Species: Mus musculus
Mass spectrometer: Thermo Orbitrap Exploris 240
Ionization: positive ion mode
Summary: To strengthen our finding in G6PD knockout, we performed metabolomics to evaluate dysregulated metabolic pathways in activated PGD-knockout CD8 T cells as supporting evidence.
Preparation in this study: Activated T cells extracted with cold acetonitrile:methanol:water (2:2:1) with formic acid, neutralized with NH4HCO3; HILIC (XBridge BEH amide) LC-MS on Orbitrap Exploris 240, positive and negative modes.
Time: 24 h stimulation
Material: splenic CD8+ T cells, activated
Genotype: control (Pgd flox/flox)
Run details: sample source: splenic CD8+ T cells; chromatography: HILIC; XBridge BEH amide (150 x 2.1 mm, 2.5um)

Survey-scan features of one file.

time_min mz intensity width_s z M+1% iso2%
10.28 169.986 2.7e5 17 - - -
10.28 196.918 9.8e4 49 - - -
10.28 158.996 8.5e4 32 - - -
10.30 136.076 2.3e5 41 - - -
10.30 204.995 1.9e5 39 - - -
10.30 206.057 7.9e4 10 - - -
10.30 267.968 5.8e4 11 - - -
10.30 269.966 5.1e4 13 - - -
10.30 316.982 5.0e4 14 - - -
10.33 184.045 2.4e5 37 - - -
10.33 200.023 2.1e5 15 1 3 -
10.33 350.049 9.7e4 9 - - -
10.33 441.997 4.8e4 14 - - -
10.33 167.048 4.5e4 18 - - -
10.33 183.061 4.2e4 18 - - -
10.35 144.982 3.1e5 15 - - -
10.35 253.176 2.6e5 11 1 8 -
10.35 181.029 2.0e5 15 - - -
10.35 475.064 9.0e4 11 - - -
10.35 328.067 6.3e4 11 - - -
10.35 383.116 5.4e4 9 - - -
10.37 284.207 5.3e5 51 - - -
10.37 184.075 1.9e5 10 - - -
10.37 328.233 1.6e5 21 1 14 -
10.37 142.035 1.4e5 11 1 8 10
10.37 175.985 6.1e4 18 - - -
10.37 453.082 5.4e4 10 - - -
10.37 158.012 5.0e4 48 - - -
10.39 687.215 5.0e4 9 1 34 -
10.39 323.077 4.8e4 42 - - -
10.41 393.159 2.7e5 9 1 17 -
10.41 141.138 2.1e5 46 1 6 -
10.41 126.017 4.8e4 13 - - -
10.43 817.042 3.9e4 10 - - -
10.45 420.015 1.5e5 12 - - -
10.45 121.966 1.5e5 9 - - -
10.45 444.126 1.2e5 10 1 18 -
10.45 795.060 1.1e5 8 1 21 25
10.45 545.030 1.1e5 11 1 14 -
10.45 295.000 7.0e4 14 - - -
10.45 596.546 5.7e4 8 2 37 -
10.45 123.964 5.5e4 11 - - -
10.45 534.039 5.4e4 8 1 36 -
10.45 670.046 5.2e4 9 - - -
10.45 163.978 5.0e4 23 - - -
10.45 186.008 4.4e4 7 - - -
10.47 523.048 4.0e5 16 1 11 15
10.47 201.073 4.4e4 5 - - -
10.47 659.054 3.8e4 8 1 44 -
10.49 773.077 5.3e5 14 1 20 -
10.49 201.984 2.0e5 12 - - -
10.49 197.053 1.8e5 5 - - -
10.49 189.087 1.2e5 5 - - -
10.49 138.055 1.0e5 16 - - -
10.49 123.055 9.4e4 6 - - -
10.49 294.155 8.8e4 6 - - -
10.49 227.658 6.0e4 12 - - -
10.49 410.120 4.6e4 12 - - -
10.49 189.018 4.6e4 16 - - -
10.49 387.036 4.6e4 14 - - -
10.49 384.957 4.0e4 5 - - -
10.50 126.018 1.9e5 6 - - -
10.50 648.063 1.8e5 10 1 32 19
10.50 158.045 1.2e5 5 - - -
10.50 130.050 8.5e4 7 - - -
10.50 411.136 8.1e4 6 - - -
10.50 333.090 7.7e4 8 - - -
10.50 206.150 5.0e4 7 - - -
10.50 162.076 4.9e4 12 - - -
10.50 375.065 4.0e4 6 - - -
10.50 381.223 3.8e4 4 - - -
10.52 234.170 6.5e5 6 1 11 -
10.52 180.999 4.4e5 8 - - -
10.52 175.071 4.3e5 5 - - -
10.52 182.048 3.3e5 10 - - -
10.52 269.124 1.6e5 7 - - -
10.52 370.110 1.5e5 5 - - -
10.52 478.098 1.3e5 5 - - -
10.52 252.035 9.6e4 4 - - -
10.52 242.113 8.8e4 6 - - -
10.52 768.122 8.4e4 5 1 48 -
10.52 898.092 7.9e4 9 1 47 42
10.52 368.962 7.9e4 7 - - -
10.52 194.048 7.5e4 7 - - -
10.52 133.061 7.3e4 6 - - -
10.52 156.077 7.2e4 6 - - -
10.52 697.101 6.6e4 5 2 47 -
10.52 220.129 6.5e4 5 - - -
10.52 209.103 5.3e4 5 - - -
10.52 823.098 5.2e4 6 - - -
10.52 120.011 5.0e4 8 - - -
10.52 420.332 5.0e4 18 - - -
10.52 637.072 4.8e4 7 - - -
10.52 368.139 4.7e4 9 - - -
10.52 546.123 4.3e4 9 - - -
10.52 171.076 4.2e4 11 - - -
10.52 177.033 4.0e4 4 - - -
10.52 349.008 3.9e4 4 - - -
10.52 603.113 3.8e4 5 - - -
10.54 626.080 6.5e5 6 1 15 22
10.54 398.033 4.2e5 18 - - -
10.54 143.048 3.6e5 6 - - -
10.54 127.021 2.6e5 8 - - -
10.54 751.095 2.2e5 6 1 23 24
10.54 323.040 1.8e5 7 - - -
10.54 518.092 1.8e5 6 - - -
10.54 391.284 1.8e5 20 - - -
10.54 307.096 1.5e5 8 - - -
10.54 573.069 1.5e5 7 1 13 21
10.54 255.108 1.2e5 7 - - -
10.54 127.019 1.1e5 6 - - -
10.54 202.082 1.1e5 6 - - -
10.54 876.110 1.1e5 6 - - -
10.54 127.050 9.4e4 6 - - -
10.54 698.084 7.6e4 7 - - -
10.54 557.125 7.4e4 12 - - -
10.54 260.139 6.4e4 7 - - -
10.54 258.108 5.8e4 6 - - -
10.54 393.078 5.7e4 6 - - -
10.54 400.029 5.5e4 17 - - -
10.54 267.109 5.3e4 6 - - -
10.54 199.025 5.0e4 8 - - -
10.54 171.080 4.1e4 13 - - -
10.54 142.122 4.0e4 59 - - -
10.54 699.578 4.0e4 5 2 88 -
10.54 835.584 3.9e4 7 - - -
10.54 151.983 3.8e4 7 - - -
10.55 344.228 5.4e5 20 1 16 -
10.55 273.018 1.4e5 16 - - -
10.55 210.196 1.2e5 17 1 16 -
10.55 227.660 1.1e5 6 - - -
10.55 152.038 9.7e4 5 - - -
10.55 282.120 8.1e4 10 - - -
10.55 212.149 7.9e4 16 - - -
10.55 156.149 5.3e4 59 - - -
10.55 682.139 4.9e4 10 - - -
10.55 421.109 3.8e4 12 - - -
10.57 243.101 6.0e5 9 1 7 3
10.57 256.175 6.0e5 17 - - -
10.57 165.054 4.7e5 27 1 8 -
10.57 184.181 4.6e5 161 1 10 -
10.57 159.149 3.5e5 59 - - -
10.57 493.130 3.1e5 9 1 12 12
10.57 126.019 2.8e5 3 - - -
10.57 135.102 2.3e5 18 - - -
10.57 126.019 2.2e5 4 - - -
10.57 618.145 1.7e5 9 1 18 19
10.57 743.160 1.5e5 6 1 23 21
10.57 775.073 1.4e5 13 - - -
10.57 126.026 1.3e5 7 - - -
10.57 241.184 9.4e4 18 - - -
10.57 183.149 8.5e4 18 - - -
10.57 710.570 7.5e4 9 - - -
10.57 868.174 7.5e4 6 - - -
10.57 695.611 6.3e4 7 2 46 -
10.57 758.118 6.0e4 6 1 52 -
10.57 993.189 4.6e4 7 - - -
10.57 696.609 4.1e4 7 - - -
10.57 207.159 4.1e4 18 - - -
10.57 836.583 4.0e4 7 - - -
10.57 191.164 3.9e4 17 - - -
10.59 585.555 1.4e5 13 1 46 -
10.59 765.142 7.1e4 6 - - -
10.59 392.287 4.9e4 20 - - -
10.59 413.141 4.9e4 6 - - -
10.59 586.056 4.1e4 13 - - -
10.60 148.097 2.3e5 15 - - -
10.60 420.015 1.3e5 5 - - -
10.60 545.030 9.5e4 4 - - -
10.60 295.000 7.0e4 7 - - -
10.63 169.986 3.6e5 7 - - -
10.63 286.107 1.2e5 8 1 13 -
10.66 220.007 2.4e5 6 - - -
10.66 381.105 9.5e4 13 - - -
10.68 122.081 1.9e5 44 - - -
10.68 234.027 8.2e4 29 - - -
10.68 140.068 7.8e4 8 - - -
10.68 204.063 4.0e4 12 - - -
10.71 239.021 1.5e5 26 - - -
10.71 241.989 9.2e4 19 - - -
10.71 239.001 5.5e4 25 - - -
10.71 186.087 4.2e4 9 - - -
10.73 233.063 3.1e5 22 - - -
10.73 422.195 6.8e4 29 - - -
10.73 241.019 5.3e4 31 - - -
10.73 194.102 5.1e4 34 - - -
10.73 263.037 3.9e4 25 - - -
10.73 174.013 3.8e4 18 - - -
10.76 162.050 1.1e5 19 - - -
10.76 262.165 1.0e5 23 1 12 -
10.76 395.195 8.0e4 36 - - -
10.76 301.111 4.2e4 15 - - -
10.78 122.096 3.6e5 21 - - -
10.78 226.045 5.1e4 17 - - -
10.80 204.115 1.2e5 27 - - -
10.80 299.137 8.0e4 26 - - -
10.80 202.043 6.1e4 16 - - -
10.80 285.210 5.9e4 28 - - -
10.80 324.158 4.6e4 24 - - -
10.83 141.066 9.7e4 10 - - -
